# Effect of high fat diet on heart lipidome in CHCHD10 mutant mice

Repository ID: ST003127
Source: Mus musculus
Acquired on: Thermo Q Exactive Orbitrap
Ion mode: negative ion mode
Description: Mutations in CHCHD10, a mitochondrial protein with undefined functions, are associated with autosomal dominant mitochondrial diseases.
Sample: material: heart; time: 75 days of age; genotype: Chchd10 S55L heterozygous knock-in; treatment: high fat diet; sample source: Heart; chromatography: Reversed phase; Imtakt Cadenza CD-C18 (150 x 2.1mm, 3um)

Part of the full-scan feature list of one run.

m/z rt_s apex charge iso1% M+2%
684.607 1364 3.6e5 1 46 40
1461.980 1364 2.5e5 1 91 -
648.627 1364 2.2e5 1 56 -
453.287 1364 1.4e5 - - -
689.006 1364 1.1e5 - - -
762.623 1364 8.4e4 - - -
695.467 1364 7.2e4 - - -
1545.968 1364 6.8e4 - - -
776.433 1364 6.0e4 - - -
726.661 1364 5.7e4 - - -
1013.779 1366 2.7e5 1 61 26
1039.795 1366 2.2e5 1 97 -
652.625 1366 1.4e5 1 59 -
221.155 1366 1.2e5 - - -
678.640 1366 9.9e4 1 66 -
1008.800 1366 9.2e4 - - -
1550.001 1366 8.7e4 1 75 -
857.474 1366 5.0e4 - - -
481.332 1367 1.1e5 - - -
1549.903 1367 9.4e4 1 50 -
407.282 1367 8.8e4 - - -
960.805 1367 6.4e4 - - -
1016.805 1369 5.4e4 - - -
362.623 1369 5.1e4 - - -
724.486 1370 6.2e5 2 97 -
293.176 1370 4.8e5 1 22 -
1451.799 1370 2.0e5 - - -
362.749 1370 1.9e5 - - -
1449.735 1370 1.7e5 2 146 -
1451.833 1370 1.5e5 3 166 -
236.106 1370 1.3e5 - - -
1450.275 1370 1.2e5 - - -
1488.929 1370 9.0e4 - - -
474.286 1370 6.9e4 - - -
851.483 1370 6.1e4 - - -
1434.962 1370 5.3e4 - - -
737.494 1371 2.9e5 2 71 -
1455.972 1371 2.7e5 1 80 -
1451.226 1371 2.0e5 1 47 -
1481.980 1371 1.7e5 1 85 -
233.155 1371 9.8e4 - - -
1449.525 1371 5.7e4 - - -
369.253 1371 5.4e4 - - -
581.526 1373 1.2e5 - - -
917.891 1373 7.3e4 1 71 -
369.001 1373 5.8e4 - - -
297.244 1373 5.4e4 - - -
1065.995 1373 5.1e4 - - -
1451.389 1373 5.0e4 - - -
697.655 1374 2.9e5 1 23 -
833.473 1374 2.6e5 1 36 15
740.678 1374 1.1e5 1 48 -
859.490 1374 5.3e4 - - -
708.651 1375 4.7e5 1 53 12
801.807 1375 1.7e5 1 72 24
459.327 1375 7.9e4 - - -
309.171 1375 7.3e4 - - -
1527.010 1376 5.2e5 1 71 40
694.995 1376 4.9e5 - - -
1437.979 1376 2.9e5 1 101 -
1431.972 1376 1.4e5 1 94 -
1412.964 1376 7.9e4 - - -
725.643 1376 7.9e4 - - -
1534.949 1377 6.8e4 - - -
1433.986 1378 2.3e5 1 75 -
1373.951 1378 8.3e4 1 96 -
1491.022 1378 6.4e4 - - -
873.864 1380 5.5e4 - - -
1457.984 1381 3.3e5 1 77 -
1407.972 1381 3.1e5 1 101 -
1452.845 1381 9.6e4 3 194 -
363.002 1381 7.8e4 - - -
1198.878 1382 1.9e5 1 70 41
725.996 1382 1.8e5 - - -
1452.808 1382 1.8e5 - - -
1453.149 1382 1.5e5 - - -
739.004 1382 1.0e5 - - -
1224.893 1382 9.3e4 1 85 -
1478.817 1382 7.2e4 - - -
363.253 1382 6.8e4 - - -
1453.242 1382 6.8e4 - - -
1515.957 1382 5.1e4 1 85 -
1454.195 1383 7.2e4 - - -
1479.168 1383 6.5e4 - - -
726.498 1384 6.9e4 - - -
1483.999 1385 4.9e5 1 86 -
794.622 1385 2.8e5 1 67 20
1510.014 1385 5.6e4 1 82 -
722.667 1387 1.5e5 1 52 -
1530.035 1387 1.3e5 1 55 -
380.272 1387 9.0e4 - - -
1466.006 1388 5.4e5 1 94 -
1439.999 1388 2.2e5 1 76 -
1413.984 1388 7.6e4 1 83 -
1242.905 1388 6.9e4 1 113 44
1460.000 1389 3.4e5 1 86 -
1409.986 1389 2.7e5 1 73 42
690.005 1389 2.3e5 - - -
1100.827 1389 1.5e5 1 55 24
1492.030 1389 1.3e5 1 114 -
1375.964 1389 1.0e5 1 81 -
1536.966 1389 6.6e4 1 81 -
847.662 1389 6.3e4 1 80 -
680.656 1389 5.7e4 1 53 -
843.854 1390 1.4e5 1 57 24
1436.003 1392 4.9e5 1 81 -
1462.014 1392 1.9e5 - - -
1454.158 1392 5.4e4 - - -
1486.012 1394 3.6e5 1 83 58
711.627 1394 6.6e4 1 37 -
1076.827 1395 1.1e5 1 70 33
724.683 1395 7.0e4 1 49 -
1507.045 1396 4.2e5 1 45 -
1226.910 1396 2.5e5 1 71 35
768.710 1396 9.9e4 1 48 -
1512.033 1396 8.2e4 1 87 -
1535.957 1396 5.5e4 - - -
1442.013 1397 1.7e5 1 77 43
1469.029 1397 1.1e5 1 44 -
602.892 1397 1.0e5 - - -
1415.998 1397 7.6e4 1 78 -
339.200 1398 6.2e5 - - -
265.148 1398 1.3e5 1 14 -
1052.828 1398 1.1e5 1 70 -
600.897 1398 5.4e4 - - -
634.882 1400 2.0e5 - - -
1463.020 1400 1.3e5 1 93 67
1465.971 1401 3.1e5 - - -
1438.016 1401 2.8e5 1 92 -
881.478 1401 1.0e5 1 47 -
633.886 1401 9.4e4 - - -
632.887 1401 8.9e4 - - -
1494.043 1401 5.3e4 1 70 33
297.153 1402 2.8e5 1 19 -
636.880 1402 7.1e4 1 34 -
601.896 1402 5.3e4 - - -
872.773 1402 5.0e4 1 71 -
885.902 1404 8.7e4 1 75 27
1441.036 1406 6.4e4 - - -
1509.063 1407 1.0e5 1 47 -
1418.014 1408 7.1e4 1 98 38
1054.844 1410 6.1e4 1 58 -
796.742 1413 5.7e4 1 56 -
752.715 1414 5.9e4 1 46 -
1433.029 1415 2.8e5 1 37 12
1484.059 1415 2.2e5 - - -
862.686 1415 2.0e5 1 62 17
326.188 1415 1.7e5 - - -
766.541 1417 2.8e5 1 46 14
790.541 1417 2.2e5 1 56 -
830.594 1417 2.2e5 1 43 -
832.608 1417 1.6e5 1 50 -
774.546 1417 1.5e5 1 49 24
742.541 1417 1.5e5 1 46 26
854.593 1417 1.2e5 1 57 -
874.789 1417 1.1e5 1 59 -
792.555 1417 1.0e5 1 47 -
635.883 1417 9.0e4 - - -
848.773 1417 8.0e4 1 67 -
750.546 1417 7.0e4 1 45 -
927.950 1417 6.7e4 1 75 -
746.515 1417 5.8e4 1 68 -
1485.067 1419 1.6e5 - - -
340.204 1419 1.3e5 - - -
909.510 1419 6.4e4 1 48 -
1461.065 1429 1.1e5 1 49 16
1486.077 1430 6.8e4 1 73 24
969.996 1430 5.0e4 1 67 22
876.805 1433 9.8e4 1 69 24
902.821 1433 8.8e4 1 69 -
1486.165 1448 7.3e4 1 113 74
735.045 1450 1.2e5 1 50 37
904.836 1450 9.5e4 1 60 23
930.852 1450 7.1e4 1 69 -
734.049 1453 5.5e4 - - -
932.868 1467 6.7e4 1 58 26
885.552 1468 1.0e5 1 53 24
255.823 1472 6.3e4 - - -
257.820 1475 7.0e4 - - -
1466.974 1490 1.0e5 - - -
832.609 1509 1.0e5 1 49 -
743.545 1509 5.0e4 1 56 -
492.110 1519 2.0e5 - - -
424.179 1520 9.9e4 - - -
297.870 1520 5.4e4 - - -
410.163 1521 1.3e5 - - -
271.055 1521 1.1e5 - - -
396.147 1523 1.4e5 - - -
382.131 1523 5.2e4 - - -
495.110 1529 5.9e4 - - -
1190.065 1531 8.3e4 1 102 46
790.542 1533 4.1e5 1 52 26
830.594 1533 3.1e5 1 53 -
766.542 1533 2.9e5 1 49 16
854.594 1533 2.7e5 1 53 23
885.553 1533 1.8e5 - - -
742.541 1533 1.5e5 1 51 -
878.594 1533 1.4e5 1 57 -
746.516 1533 1.3e5 1 72 -
774.546 1533 1.2e5 1 51 -
804.578 1533 1.0e5 - - -
834.531 1533 7.1e4 - - -
764.525 1533 6.9e4 - - -
802.563 1533 6.3e4 - - -
772.531 1533 5.5e4 - - -
750.547 1533 5.4e4 1 52 -
494.107 1535 2.3e5 - - -
493.113 1541 5.0e4 - - -
496.103 1543 1.2e5 - - -
830.594 1547 5.7e5 1 54 -
766.541 1547 4.9e5 1 46 -
854.594 1547 4.5e5 1 62 -
878.595 1547 2.6e5 - - -
885.553 1547 2.4e5 - - -
746.515 1547 2.4e5 1 55 -
742.541 1547 2.3e5 1 47 -
774.547 1547 1.9e5 1 52 -
804.578 1547 1.6e5 - - -
834.531 1547 9.9e4 1 48 -
847.585 1547 7.7e4 - - -
750.547 1547 7.4e4 - - -
1258.128 1552 2.2e5 1 99 46
1326.191 1577 6.6e4 1 109 51
379.157 1586 8.5e4 - - -
393.173 1597 8.4e4 - - -
407.188 1603 6.4e4 - - -
254.065 1641 1.0e5 - - -
387.116 1641 5.9e4 - - -
299.920 1641 5.0e4 - - -
458.028 1643 7.0e4 - - -
554.892 1643 6.7e4 - - -
595.861 1643 6.6e4 - - -
622.880 1643 5.7e4 - - -
605.891 1644 2.8e5 1 8 -
537.903 1644 2.7e5 1 8 -
673.878 1644 2.0e5 - - -
469.914 1644 1.8e5 1 8 -
741.865 1644 1.8e5 - - -
401.926 1644 1.4e5 - - -
333.939 1644 1.4e5 - - -
646.859 1644 1.3e5 - - -
510.883 1644 1.3e5 - - -
790.542 1644 1.2e5 - - -
832.610 1644 9.2e4 - - -
782.834 1644 8.8e4 - - -
367.907 1644 8.7e4 1 19 -
503.883 1644 8.2e4 1 28 -
435.895 1644 7.9e4 - - -
706.941 1644 7.9e4 1 54 30
442.895 1644 7.8e4 - - -
661.991 1644 7.0e4 - - -
265.951 1644 7.0e4 - - -
594.004 1644 6.8e4 1 14 -
526.016 1644 6.6e4 1 19 -
306.920 1644 6.2e4 - - -
663.849 1644 5.4e4 - - -
571.870 1644 5.3e4 - - -
729.979 1644 4.9e4 - - -
724.875 1645 6.0e5 1 11 5
792.862 1645 4.6e5 1 16 5
860.850 1645 3.1e5 1 15 -
249.979 1645 2.1e5 - - -
928.838 1645 2.0e5 1 21 -
235.926 1645 1.9e5 1 17 -
809.852 1645 1.4e5 - - -
578.871 1645 1.4e5 - - -
996.826 1645 1.2e5 - - -
714.846 1645 1.1e5 - - -
439.889 1645 1.1e5 - - -
877.839 1645 1.1e5 - - -
507.877 1645 1.1e5 - - -
643.852 1645 1.1e5 - - -
711.839 1645 9.5e4 - - -
575.865 1645 9.3e4 - - -
371.902 1645 9.0e4 - - -
945.827 1645 8.0e4 - - -
850.822 1645 8.0e4 - - -
1064.813 1645 7.8e4 - - -
779.827 1645 6.7e4 - - -
918.811 1645 5.6e4 - - -
639.858 1645 5.5e4 - - -
1132.801 1645 5.2e4 - - -
740.849 1646 3.5e5 - - -
808.836 1646 2.7e5 - - -
876.824 1646 2.1e5 - - -
944.812 1646 1.5e5 - - -
621.864 1646 1.1e5 - - -
514.894 1646 1.1e5 - - -
1012.800 1646 1.0e5 1 49 -
582.882 1646 1.0e5 - - -
689.852 1646 9.1e4 - - -
650.869 1646 8.5e4 - - -
825.826 1646 8.3e4 - - -
378.919 1646 8.3e4 - - -
553.876 1646 7.7e4 - - -
757.839 1646 7.5e4 - - -
1080.787 1646 6.6e4 1 54 -
961.802 1646 5.4e4 - - -
718.857 1646 5.4e4 - - -
604.873 1647 5.1e5 - - -
536.885 1647 4.7e5 - - -
672.861 1647 4.1e5 - - -
468.898 1647 2.8e5 - - -
400.910 1647 1.4e5 - - -
620.847 1647 1.1e5 - - -
688.835 1647 1.0e5 - - -
756.822 1647 9.8e4 - - -
332.923 1647 9.4e4 - - -
824.810 1647 8.9e4 - - -
552.859 1647 8.6e4 - - -
446.907 1647 7.2e4 - - -
892.800 1647 6.6e4 1 86 -
396.892 1647 6.2e4 - - -
960.787 1647 5.5e4 - - -
624.870 1649 7.9e4 - - -
866.801 1649 6.8e4 - - -
798.812 1649 6.0e4 - - -
766.862 1649 6.0e4 - - -
692.858 1649 5.9e4 - - -
934.789 1649 5.5e4 - - -
556.882 1650 5.6e4 - - -
730.833 1650 5.4e4 - - -
458.881 1651 5.5e4 - - -
526.870 1651 5.2e4 - - -
830.595 1652 3.3e5 1 52 -
766.542 1652 2.5e5 1 44 14
854.595 1652 2.3e5 1 50 25
790.542 1652 2.1e5 1 53 29
804.579 1652 1.1e5 1 47 15
742.542 1652 9.8e4 1 52 28
746.516 1652 8.9e4 - - -
774.547 1652 7.6e4 1 44 23
898.583 1652 6.0e4 1 48 -
322.905 1652 5.5e4 - - -
764.526 1652 5.4e4 - - -
861.552 1652 5.3e4 - - -
885.553 1654 2.6e5 1 54 25
802.564 1654 1.4e5 - - -
826.564 1654 1.3e5 1 47 -
878.595 1654 1.0e5 1 65 -
747.521 1654 8.5e4 1 55 -
828.578 1654 8.4e4 1 45 -
834.532 1654 7.6e4 1 42 -
762.510 1654 6.8e4 - - -
592.531 1654 6.4e4 1 36 -
575.540 1654 5.9e4 - - -
627.533 1654 5.9e4 - - -
852.576 1654 5.7e4 1 55 -
655.565 1654 5.3e4 1 42 -
850.563 1657 1.1e5 1 51 -
354.062 1665 7.1e4 1 12 -
347.041 1671 5.5e4 - - -
476.861 1729 5.2e4 - - -
372.902 1733 5.9e4 - - -
414.891 1733 5.3e4 - - -
321.905 1735 5.5e4 - - -
434.873 1738 5.7e4 - - -
304.915 1739 2.5e5 - - -
